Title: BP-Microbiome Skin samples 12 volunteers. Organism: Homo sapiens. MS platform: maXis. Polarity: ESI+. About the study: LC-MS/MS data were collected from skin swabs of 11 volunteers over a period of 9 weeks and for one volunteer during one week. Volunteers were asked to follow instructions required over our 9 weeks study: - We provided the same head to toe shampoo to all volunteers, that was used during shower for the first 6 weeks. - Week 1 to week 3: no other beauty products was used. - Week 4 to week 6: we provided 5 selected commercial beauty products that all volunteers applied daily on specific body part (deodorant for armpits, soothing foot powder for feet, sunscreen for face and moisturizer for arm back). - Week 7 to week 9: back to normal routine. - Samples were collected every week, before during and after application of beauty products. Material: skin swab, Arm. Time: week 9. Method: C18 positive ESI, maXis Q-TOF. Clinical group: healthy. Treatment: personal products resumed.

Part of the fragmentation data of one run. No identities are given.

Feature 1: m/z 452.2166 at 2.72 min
peak_mz	rel. int.
452.214	1000
156.075	456
171.042	360
139.054	338
406.210	316
271.188	294
193.135	290
386.054	285
373.157	281
132.103	276
281.132	272
426.442	268
407.223	263
153.049	254
437.203	254
242.096	250
282.995	246
421.460	241
133.065	237
340.140	232
434.269	232
179.151	224
408.233	224
107.050	219
141.131	219
286.177	219
256.141	211
126.096	206

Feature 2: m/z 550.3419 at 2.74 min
peak_mz	rel. int.
533.311	1000
550.340	749
177.107	405
133.082	368
535.306	308
110.072	288
534.319	284
239.154	271
251.158	268
525.827	241
307.123	227
213.037	224
145.084	221
175.095	221
183.046	214
134.092	204
377.274	204
495.711	201
189.118	197
300.117	191
547.288	191
365.197	187
527.492	187
542.249	187
491.687	184
547.321	181
195.119	177
237.129	177

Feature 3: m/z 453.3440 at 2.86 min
peak_mz	rel. int.
239.087	1000
453.345	622
435.331	244
181.048	177
155.073	171
155.112	143
322.237	131
204.077	127
210.038	127
209.159	108
438.193	102
182.047	99
213.124	99
277.143	99
451.488	99
151.071	97
153.088	97
255.162	97
86.094	94
299.092	94
140.050	87
209.084	87
403.663	87
208.173	85
237.077	85
249.055	85
166.087	83
207.107	83

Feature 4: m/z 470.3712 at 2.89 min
peak_mz	rel. int.
453.348	1000
181.049	801
136.079	437
403.184	388
454.340	388
273.114	354
292.184	340
209.172	335
408.719	335
421.186	330
243.102	296
207.064	291
180.084	286
211.089	286
377.208	286
86.094	281
455.343	281
208.190	277
427.687	277
454.371	277
182.059	272
467.257	267
167.074	262
420.250	262
140.064	257
175.111	257
177.108	257
210.162	252

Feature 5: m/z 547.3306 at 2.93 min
peak_mz	rel. int.
133.086	1000
353.228	568
509.656	542
139.052	445
309.194	439
545.205	439
177.108	413
448.548	413
254.119	400
89.058	381
209.161	381
307.142	381
177.050	374
530.326	374
133.060	361
366.064	361
327.199	348
154.991	342
490.352	342
182.050	329
191.061	329
245.168	329
265.164	329
201.078	323
151.029	316
167.067	316
202.109	297
221.141	297

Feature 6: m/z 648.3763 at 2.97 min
peak_mz	rel. int.
648.380	1000
631.351	359
133.084	194
633.358	193
632.366	135
155.094	132
401.195	122
631.084	120
645.367	120
311.106	118
227.138	115
646.135	115
95.049	113
151.096	111
223.150	111
497.181	109
103.034	102
167.108	102
149.064	101
332.173	101
350.975	101
177.069	99
271.087	97
632.318	97
296.061	95
302.125	95
496.286	95
540.487	95

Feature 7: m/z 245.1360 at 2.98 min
peak_mz	rel. int.
245.135	1000
125.094	614
229.146	497
183.092	431
189.131	399
97.105	379
107.093	379
227.124	373
227.174	373
109.060	366
189.112	359
188.064	294
209.161	281
211.759	248
163.901	235
121.953	39

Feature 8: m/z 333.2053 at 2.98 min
peak_mz	rel. int.
149.061	1000
316.180	655
119.056	455
241.146	448
137.061	418
124.121	388
255.178	388
261.068	388
327.178	388
205.092	382
173.076	376
316.677	376
187.073	358
225.117	339
228.130	339
267.154	339
117.077	333
136.076	333
268.110	333
278.127	333
222.067	327
203.969	315
302.146	315
317.198	315
238.091	309
261.138	309
315.134	309
109.098	303

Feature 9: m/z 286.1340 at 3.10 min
peak_mz	rel. int.
286.137	1000
189.058	410
177.095	327
162.991	323
277.090	304
215.128	263
233.112	263
178.134	249
249.089	235
252.152	235
270.146	235
202.106	231
212.089	221
249.068	221
165.094	212
170.125	207
253.141	203
251.127	175
235.125	171
170.211	97
174.990	92
182.230	88
256.056	55
264.306	28

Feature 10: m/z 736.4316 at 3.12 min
peak_mz	rel. int.
736.432	1000
133.089	706
506.556	534
719.396	459
600.174	452
553.229	438
399.139	404
505.085	397
421.004	390
563.625	390
269.003	384
238.107	377
654.342	377
457.149	370
297.067	363
723.224	363
274.041	356
369.213	349
498.108	349
527.227	343
631.341	343
322.752	336
603.192	329
667.081	329
475.153	322
647.121	322
175.038	315
465.162	315

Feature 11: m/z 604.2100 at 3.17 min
peak_mz	rel. int.
604.214	1000
601.194	500
167.075	495
598.312	436
465.119	367
589.157	330
415.166	324
177.111	303
107.083	298
197.079	282
264.015	282
337.159	271
434.224	266
486.122	266
602.389	266
251.102	255
273.170	255
355.155	255
190.057	250
444.143	250
241.067	245
269.036	245
184.108	239
200.132	239
401.155	239
602.004	239
175.925	234
279.102	234

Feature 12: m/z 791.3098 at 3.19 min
peak_mz	rel. int.
603.203	1000
604.207	417
131.029	138
395.201	130
459.157	130
328.156	116
263.076	111
247.089	108
285.129	108
442.962	105
474.152	101
604.328	101
430.961	98
545.142	98
629.223	98
393.204	96
412.179	93
419.207	93
429.209	93
284.089	88
292.133	88
442.159	88
539.199	88
316.126	86
359.167	86
351.169	84
361.140	84
702.825	83

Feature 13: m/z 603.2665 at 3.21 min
peak_mz	rel. int.
263.080	1000
415.164	817
245.066	527
600.696	527
337.750	484
246.070	452
127.035	425
419.174	371
600.316	371
193.094	365
355.904	350
211.097	344
368.170	344
416.169	339
112.077	328
207.067	312
415.317	306
417.186	306
162.065	301
135.086	290
403.160	280
587.050	274
440.130	269
441.135	269
281.095	263
585.293	263
225.144	258
289.141	258

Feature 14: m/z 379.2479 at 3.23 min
peak_mz	rel. int.
199.124	1000
202.106	914
370.726	818
146.089	785
311.092	753
318.694	753
230.147	731
377.162	720
133.087	699
363.221	699
245.124	646
89.056	635
102.068	635
165.046	635
175.111	624
362.216	624
190.120	613
306.222	613
319.205	613
377.216	613
161.111	581
361.155	581
309.191	570
333.025	570
362.719	559
189.105	549
143.091	527
343.216	527

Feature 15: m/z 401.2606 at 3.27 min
peak_mz	rel. int.
384.236	1000
133.085	483
392.747	483
89.058	472
177.108	446
384.735	404
393.247	386
395.224	358
221.133	289
243.152	289
265.167	252
155.101	212
178.117	212
80.054	177
111.062	170
362.212	163
188.098	157
317.704	148
124.083	143
332.119	143
232.126	141
276.148	141
313.092	141
260.089	139
143.113	137
164.102	137
305.093	137
342.711	137

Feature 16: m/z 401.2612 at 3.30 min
peak_mz	rel. int.
177.110	1000
133.086	779
221.142	646
392.756	567
384.737	551
265.137	536
91.081	527
229.740	520
399.167	512
210.118	504
384.234	480
243.145	472
393.744	472
285.085	465
394.249	457
153.051	433
207.144	433
347.179	425
264.102	417
143.091	409
251.186	409
252.133	402
89.057	394
267.092	394
211.100	386
335.169	386
166.925	378
175.085	378

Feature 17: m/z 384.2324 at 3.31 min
peak_mz	rel. int.
177.108	1000
153.019	769
147.121	667
164.100	621
221.138	602
328.218	593
87.046	583
155.093	574
287.052	565
167.141	556
347.090	537
381.230	509
126.024	500
133.081	481
313.164	472
348.930	463
287.170	444
89.059	417
217.080	417
208.038	407
359.227	380
300.093	352
382.189	352
307.125	324
213.037	315
369.128	315
237.123	306
218.027	296

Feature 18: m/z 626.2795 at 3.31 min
peak_mz	rel. int.
297.147	1000
298.143	838
225.078	748
479.195	648
315.070	631
173.058	604
236.083	604
295.080	567
580.705	559
315.165	541
411.188	541
155.080	532
431.180	532
510.954	514
191.025	504
309.220	496
340.221	496
276.111	487
279.140	487
339.152	487
381.013	487
187.076	478
357.139	478
282.133	469
181.053	459
301.048	459
342.108	450
435.032	450

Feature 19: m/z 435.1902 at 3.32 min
peak_mz	rel. int.
435.192	1000
139.049	438
133.063	215
107.050	191
121.040	105
262.737	74
93.044	70
106.898	70
419.463	68
193.105	67
167.062	64
415.252	63
108.054	62
204.072	61
262.112	59
316.196	58
426.257	58
112.106	56
121.075	56
257.186	54
111.044	53
132.824	53
195.130	53
223.064	53
259.134	53
165.094	52
115.072	51
147.090	51

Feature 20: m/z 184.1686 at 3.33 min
peak_mz	rel. int.
156.137	1000
184.172	626
157.145	480
180.012	364
159.969	320
169.085	315
167.106	291
113.960	281
91.950	252
109.062	238
121.097	214
113.057	199
162.203	199
97.965	184
160.972	146
162.008	97

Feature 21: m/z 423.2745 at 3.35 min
peak_mz	rel. int.
133.083	1000
406.250	979
177.110	901
221.142	859
155.097	845
406.744	599
283.179	549
417.252	542
384.230	521
102.084	514
178.105	507
300.083	507
265.163	493
274.047	486
414.771	486
296.184	479
219.120	465
235.095	465
113.062	451
230.148	451
353.202	451
254.135	444
353.231	437
180.984	430
378.951	430
167.110	416
199.124	408
407.751	401

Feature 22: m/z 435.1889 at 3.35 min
peak_mz	rel. int.
435.189	1000
221.141	516
133.087	467
89.057	463
177.111	463
139.051	458
243.154	392
167.067	375
102.070	366
252.164	344
263.118	335
121.042	326
134.073	326
223.170	308
417.144	300
189.057	286
234.123	286
146.017	264
263.092	264
424.961	264
400.159	260
233.073	256
182.052	251
227.069	251
268.162	251
124.081	247
178.110	247
399.234	247

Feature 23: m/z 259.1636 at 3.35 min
peak_mz	rel. int.
143.118	1000
259.164	487
165.132	395
242.213	368
107.048	342
241.114	335
187.114	290
126.091	257
137.094	243
116.068	125

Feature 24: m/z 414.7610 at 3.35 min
peak_mz	rel. int.
89.058	1000
233.075	1000
177.112	799
406.250	549
103.070	535
179.119	528
221.135	507
388.174	507
133.082	486
167.010	479
231.176	479
393.251	451
397.250	444
102.070	431
221.162	424
283.892	424
199.127	382
223.150	382
243.155	382
381.207	368
164.102	354
270.171	354
155.174	347
195.063	347
399.226	347
331.195	340
301.117	333
217.916	326

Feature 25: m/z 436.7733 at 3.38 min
peak_mz	rel. int.
133.086	1000
89.059	389
249.113	292
187.076	275
134.087	273
124.083	251
177.111	249
327.198	244
435.187	217
406.736	208
287.143	203
428.265	203
108.025	191
296.683	181
247.110	174
195.134	167
221.140	167
265.161	164
417.160	164
135.088	162
389.150	162
252.164	157
181.049	155
253.137	155
263.089	155
287.178	155
331.170	152
428.777	152

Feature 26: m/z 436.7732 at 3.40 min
peak_mz	rel. int.
133.086	1000
134.076	643
428.250	533
249.114	522
89.058	494
417.154	439
177.110	428
190.118	423
117.095	417
233.081	412
164.104	401
331.695	379
390.017	368
107.072	363
139.066	357
283.175	352
110.109	346
129.075	341
271.165	341
428.378	341
181.045	330
274.176	330
277.100	324
155.089	319
199.121	313
404.219	313
406.243	313
406.740	313

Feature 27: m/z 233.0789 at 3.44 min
peak_mz	rel. int.
217.107	1000
138.074	712
193.888	663
151.071	654
209.060	654
216.054	596
214.930	529
226.934	529
215.143	519
155.080	510
174.082	481
109.067	471
199.102	471
197.012	433
171.094	414
179.042	375
217.148	327
123.043	192

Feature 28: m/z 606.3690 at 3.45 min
peak_mz	rel. int.
133.086	1000
597.861	775
589.356	515
589.850	444
578.303	432
586.309	414
539.665	408
552.313	408
223.159	396
267.099	391
283.152	391
576.336	361
87.044	355
331.236	355
375.226	355
381.223	349
598.356	349
134.094	343
227.108	343
262.100	343
339.122	337
339.220	331
445.972	331
600.332	320
199.110	314
219.106	314
276.998	314
564.985	314

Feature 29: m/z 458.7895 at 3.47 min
peak_mz	rel. int.
177.116	1000
417.167	779
133.087	761
155.102	682
89.058	646
433.102	637
132.076	611
111.069	602
103.040	566
221.129	566
450.762	549
199.124	540
200.107	540
203.099	540
380.261	540
105.031	513
280.010	513
273.133	487
451.281	487
330.093	478
208.135	469
317.711	469
87.044	460
450.794	460
428.749	451
246.074	434
146.096	425
171.097	425

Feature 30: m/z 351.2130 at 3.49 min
peak_mz	rel. int.
351.210	1000
237.092	377
319.112	371
243.133	359
333.177	353
147.104	347
317.176	335
320.089	323
223.102	317
89.053	299
335.230	299
192.073	270
236.098	270
349.197	270
138.101	263
287.150	258
333.257	245
333.293	240
259.163	222
291.841	216
315.182	204
213.089	198
349.223	198
153.118	192
346.986	78
269.153	66

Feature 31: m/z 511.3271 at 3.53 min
peak_mz	rel. int.
503.313	1000
177.110	826
502.812	819
494.295	761
89.059	661
511.331	590
133.086	568
243.158	394
221.136	392
505.287	306
102.066	282
495.326	243
134.086	241
199.128	237
117.089	209
295.686	203
276.148	187
251.165	182
480.801	181
166.092	172
155.098	166
494.803	166
298.182	164
124.079	160
216.100	154
441.247	150
210.116	146
274.169	144

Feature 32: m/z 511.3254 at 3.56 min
peak_mz	rel. int.
133.084	1000
89.060	712
502.799	627
505.284	588
102.067	497
458.297	464
476.289	444
178.115	438
327.109	438
431.147	438
301.148	431
461.768	431
274.190	425
359.212	425
155.092	418
385.086	412
225.129	399
212.150	392
137.062	386
503.808	386
473.097	379
494.313	379
175.122	373
177.107	373
186.125	373
90.065	366
223.093	366
310.944	359

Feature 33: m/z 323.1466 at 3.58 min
peak_mz	rel. int.
323.146	1000
289.165	373
125.093	290
305.208	280
181.094	270
165.086	259
307.184	259
258.159	233
159.081	228
299.065	212
209.169	207
227.906	176
249.174	166
261.260	155
217.007	83
241.796	31

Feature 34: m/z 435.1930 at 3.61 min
peak_mz	rel. int.
435.192	1000
133.063	622
107.045	582
417.182	355
122.041	338
105.029	307
261.142	302
194.132	293
397.191	289
121.040	280
253.179	276
323.116	276
108.052	267
182.154	249
243.145	249
237.083	244
398.242	244
178.096	240
177.092	236
134.067	227
161.058	227
177.058	213
331.116	213
131.068	209
230.150	204
327.185	200
179.029	196
341.091	196

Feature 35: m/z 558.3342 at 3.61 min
peak_mz	rel. int.
133.086	1000
177.113	953
547.344	902
546.833	643
89.058	639
221.140	581
549.315	577
555.855	537
102.071	518
131.070	502
243.149	427
549.816	416
295.688	369
538.332	325
155.095	318
554.909	314
175.097	302
134.087	298
188.102	294
383.738	290
210.123	282
494.826	267
538.837	267
555.341	267
296.211	255
87.046	251
232.131	251
539.845	251

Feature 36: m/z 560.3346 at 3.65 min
peak_mz	rel. int.
221.138	1000
199.124	820
133.085	608
177.113	608
102.068	350
131.065	295
89.056	290
156.101	286
443.234	277
513.109	272
553.734	272
177.153	267
211.169	267
462.101	267
247.170	263
329.086	263
335.176	263
466.187	253
97.066	249
268.104	244
403.220	244
558.305	244
243.154	240
502.319	240
249.196	230
265.166	230
435.260	230
152.047	226

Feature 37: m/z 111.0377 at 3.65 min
peak_mz	rel. int.
87.003	1000
106.034	918
90.884	279

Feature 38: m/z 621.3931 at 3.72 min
peak_mz	rel. int.
621.395	1000
619.263	710
89.061	670
615.848	550
618.260	525
613.378	510
157.084	505
449.787	390
523.804	375
615.343	370
605.500	365
113.062	350
177.109	325
604.865	315
103.070	310
318.204	310
221.142	305
117.094	300
133.084	300
546.846	300
107.068	295
612.033	295
102.056	290
402.107	285
547.265	280
561.795	280
125.071	275
378.212	265

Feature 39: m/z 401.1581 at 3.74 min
peak_mz	rel. int.
383.148	1000
401.155	605
330.107	599
262.098	469
368.123	457
384.149	451
367.214	432
159.088	414
264.075	414
307.090	414
344.115	407
376.857	407
167.064	395
271.155	395
343.108	395
183.071	376
294.073	376
317.120	370
97.024	364
103.071	364
181.021	364
269.094	364
124.055	358
235.088	358
251.064	358
218.080	352
398.694	352
175.080	346

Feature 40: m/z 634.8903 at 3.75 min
peak_mz	rel. int.
133.086	1000
243.158	418
318.208	368
633.327	368
145.055	353
370.746	353
168.096	348
385.227	338
626.409	333
177.112	318
283.175	318
169.095	313
404.155	313
206.093	303
581.304	303
539.286	293
175.074	289
327.102	284
391.755	284
312.067	279
89.059	274
247.045	274
528.392	274
167.067	269
189.052	269
601.335	269
171.104	264
325.109	264

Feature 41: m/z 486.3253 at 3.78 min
peak_mz	rel. int.
486.331	1000
370.206	541
150.056	493
99.867	473
442.147	466
469.903	466
197.129	459
99.080	438
426.233	431
231.107	425
233.069	418
269.051	418
249.116	411
175.101	404
424.294	404
469.226	404
129.105	397
149.096	390
103.074	384
258.185	377
173.084	370
199.121	363
334.151	363
346.169	363
411.195	363
133.085	356
443.092	349
274.107	336

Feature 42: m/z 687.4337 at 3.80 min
peak_mz	rel. int.
177.108	1000
209.103	920
297.163	760
259.042	730
673.019	730
685.869	690
459.285	670
155.100	640
365.133	640
613.392	640
679.437	640
409.126	630
133.081	620
183.065	610
372.916	600
543.941	600
572.171	590
679.890	580
276.958	570
321.113	570
472.967	570
89.059	550
607.238	550
680.004	550
411.159	540
147.093	530
673.251	530
473.240	520

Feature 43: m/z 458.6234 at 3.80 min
peak_mz	rel. int.
177.111	1000
87.048	710
89.060	597
102.066	588
230.992	562
191.042	553
155.100	535
157.079	526
213.089	509
207.064	500
325.070	491
254.158	456
167.069	421
232.190	421
440.155	421
443.165	412
146.053	404
178.118	404
183.095	404
339.203	404
399.199	404
133.083	395
140.997	395
330.180	395
343.102	395
445.300	395
163.077	377
140.061	368

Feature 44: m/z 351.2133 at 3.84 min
peak_mz	rel. int.
351.211	1000
237.147	219
335.227	219
255.140	209
238.070	206
292.946	206
111.079	199
262.186	199
344.074	199
152.050	192
322.291	192
126.058	185
283.165	185
115.111	174
333.170	174
209.106	171
121.066	167
349.152	164
215.070	160
156.079	157
133.099	153
349.197	150
271.126	143
334.249	129
337.177	125
89.055	118
139.073	118
221.079	91

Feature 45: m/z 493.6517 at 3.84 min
peak_mz	rel. int.
199.127	1000
133.085	907
177.112	757
146.090	579
478.917	564
90.096	550
232.126	543
341.164	536
439.234	500
188.094	479
102.066	464
143.089	457
144.072	450
253.121	450
265.195	436
487.973	436
243.149	428
295.698	428
491.202	414
306.087	407
461.178	400
309.192	393
229.122	386
339.708	379
488.966	379
377.262	371
489.274	364
89.053	357

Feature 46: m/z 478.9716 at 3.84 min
peak_mz	rel. int.
477.236	1000
467.952	704
89.058	684
177.110	627
163.118	428
451.204	408
144.073	403
404.306	388
155.096	373
283.170	367
439.229	352
111.075	347
133.084	342
243.147	342
297.156	342
164.102	332
394.865	332
272.831	326
185.007	316
230.153	311
239.101	311
104.076	306
109.029	306
409.222	301
228.166	296
91.051	291
221.146	291
239.061	286

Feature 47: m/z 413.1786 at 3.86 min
peak_mz	rel. int.
413.177	1000
210.116	165
284.206	165
89.055	162
194.874	154
322.934	154
355.218	143
411.198	143
386.019	141
397.163	132
318.147	130
377.222	121
400.100	121
297.183	118
375.180	116
287.210	110
368.678	110
197.115	107
229.083	107
389.107	107
379.133	102
337.089	96
378.239	96
260.169	85
361.208	77
209.120	74
280.156	74
365.205	74

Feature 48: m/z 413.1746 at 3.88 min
peak_mz	rel. int.
413.172	1000
390.096	415
262.187	404
379.257	394
191.124	372
189.058	339
240.157	339
396.209	339
127.113	333
153.086	323
394.277	295
209.089	279
298.144	279
373.261	279
267.164	273
273.143	273
331.156	268
395.232	268
241.129	262
398.004	257
411.187	251
183.100	246
213.173	240
173.139	235
411.284	235
307.155	229
393.270	229
397.268	229

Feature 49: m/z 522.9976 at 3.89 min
peak_mz	rel. int.
366.913	1000
168.109	988
170.100	977
89.059	931
276.148	828
521.239	805
102.070	793
221.136	759
513.294	759
519.301	736
219.112	724
498.485	724
147.114	712
344.226	712
225.120	701
254.135	701
449.180	701
91.053	678
179.071	667
263.147	655
199.127	644
290.176	644
405.178	644
428.283	644
507.496	644
90.058	621
124.080	621
133.086	621

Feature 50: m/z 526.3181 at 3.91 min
peak_mz	rel. int.
133.081	1000
134.094	817
146.094	651
118.094	595
111.067	563
155.097	556
310.107	540
283.212	508
513.285	508
90.064	492
181.983	492
287.167	484
392.251	476
246.105	468
319.713	468
201.101	460
190.125	452
440.297	452
445.120	452
313.206	437
123.074	428
423.103	428
479.187	428
177.135	421
310.209	421
461.102	421
99.044	413
173.129	405

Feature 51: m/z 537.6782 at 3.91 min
peak_mz	rel. int.
532.337	1000
137.059	982
89.059	888
133.085	810
191.075	759
144.073	732
366.163	681
535.309	681
124.081	655
168.117	612
146.092	595
243.154	595
336.149	595
284.220	578
351.202	578
167.105	543
147.044	526
265.147	526
199.121	517
177.116	509
238.082	509
133.065	500
293.151	500
308.164	500
145.103	491
180.073	491
248.080	491
251.061	483
